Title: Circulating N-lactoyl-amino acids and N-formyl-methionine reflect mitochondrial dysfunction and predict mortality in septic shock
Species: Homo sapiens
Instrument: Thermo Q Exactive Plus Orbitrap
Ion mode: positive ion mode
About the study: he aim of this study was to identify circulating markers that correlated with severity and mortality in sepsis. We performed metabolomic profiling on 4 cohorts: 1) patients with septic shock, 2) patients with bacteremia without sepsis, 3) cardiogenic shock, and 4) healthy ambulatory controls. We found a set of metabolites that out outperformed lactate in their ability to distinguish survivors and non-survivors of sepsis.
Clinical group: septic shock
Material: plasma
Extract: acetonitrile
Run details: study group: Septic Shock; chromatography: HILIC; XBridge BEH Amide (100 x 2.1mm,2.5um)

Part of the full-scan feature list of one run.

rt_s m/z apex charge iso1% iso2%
408 315.121 1.5e5 3 43 -
408 337.049 1.4e5 - - -
408 158.092 1.1e5 - - -
408 420.163 1.0e5 - - -
408 651.134 1.0e5 - - -
408 407.214 8.8e4 - - -
408 309.093 8.7e4 - - -
408 997.136 7.9e4 - - -
408 230.140 5.0e4 - - -
408 111.092 4.9e4 - - -
408 128.082 4.8e4 - - -
409 346.020 4.4e5 - - -
409 315.148 1.3e5 - - -
409 731.730 1.2e5 2 83 -
409 370.999 1.2e5 - - -
409 171.077 7.0e4 - - -
409 192.050 6.9e4 - - -
409 727.029 6.7e4 - - -
409 348.070 5.5e4 - - -
409 981.170 5.3e4 - - -
409 673.116 4.5e4 - - -
409 186.107 4.4e4 - - -
411 132.066 6.8e5 - - -
411 128.954 5.0e5 - - -
411 266.160 9.5e4 - - -
411 192.106 8.7e4 - - -
411 145.097 8.6e4 - - -
411 137.071 8.5e4 - - -
411 358.179 8.3e4 - - -
411 276.196 7.9e4 - - -
411 408.180 7.4e4 - - -
411 188.092 6.2e4 - - -
411 277.104 6.1e4 - - -
411 384.158 6.0e4 - - -
411 538.183 5.4e4 - - -
411 352.015 4.9e4 - - -
411 255.118 4.7e4 - - -
411 204.123 4.4e4 - - -
412 323.181 7.8e5 - - -
412 473.149 4.5e5 - - -
412 347.017 4.4e5 1 11 -
412 329.201 4.4e5 - - -
412 362.151 3.0e5 - - -
412 451.167 2.4e5 - - -
412 198.037 1.1e5 - - -
412 403.084 9.2e4 - - -
412 174.088 8.2e4 - - -
412 302.020 7.2e4 - - -
412 478.993 7.2e4 - - -
412 451.203 6.8e4 - - -
412 457.011 6.3e4 - - -
412 146.118 5.8e4 - - -
412 87.092 5.7e4 - - -
412 227.064 5.0e4 - - -
412 698.030 4.7e4 - - -
412 363.036 4.6e4 - - -
412 166.053 4.5e4 - - -
413 351.213 3.6e5 - - -
413 337.196 3.4e5 - - -
413 176.103 2.5e5 - - -
413 282.058 2.3e5 - - -
413 357.233 2.3e5 - - -
413 343.217 1.8e5 - - -
413 104.107 1.1e5 - - -
413 211.069 1.0e5 - - -
413 711.064 7.6e4 - - -
413 390.982 7.4e4 - - -
413 263.088 6.0e4 - - -
413 318.130 5.7e4 - - -
415 130.050 1.3e6 1 6 -
415 177.087 7.5e5 1 7 -
415 342.189 2.8e5 - - -
415 257.074 2.3e5 - - -
415 132.077 2.1e5 - - -
415 367.991 1.8e5 - - -
415 381.026 1.4e5 - - -
415 450.158 1.3e5 - - -
415 412.964 4.6e4 - - -
417 232.141 6.1e5 1 9 -
417 300.167 4.2e5 - - -
417 359.044 3.4e5 - - -
417 522.203 3.4e5 1 17 -
417 277.140 1.9e5 - - -
417 396.990 1.6e5 - - -
417 350.229 1.3e5 - - -
417 325.113 8.9e4 - - -
417 152.071 8.5e4 - - -
417 129.102 8.3e4 - - -
417 70.065 7.2e4 - - -
417 356.249 6.9e4 - - -
417 368.002 6.1e4 - - -
417 85.028 5.9e4 - - -
417 501.199 5.6e4 - - -
417 271.091 5.3e4 - - -
418 170.093 1.2e6 1 8 -
418 331.148 6.3e5 1 14 -
418 527.158 4.1e5 1 20 -
418 317.132 3.3e5 - - -
418 317.056 3.3e5 - - -
418 347.122 2.3e5 - - -
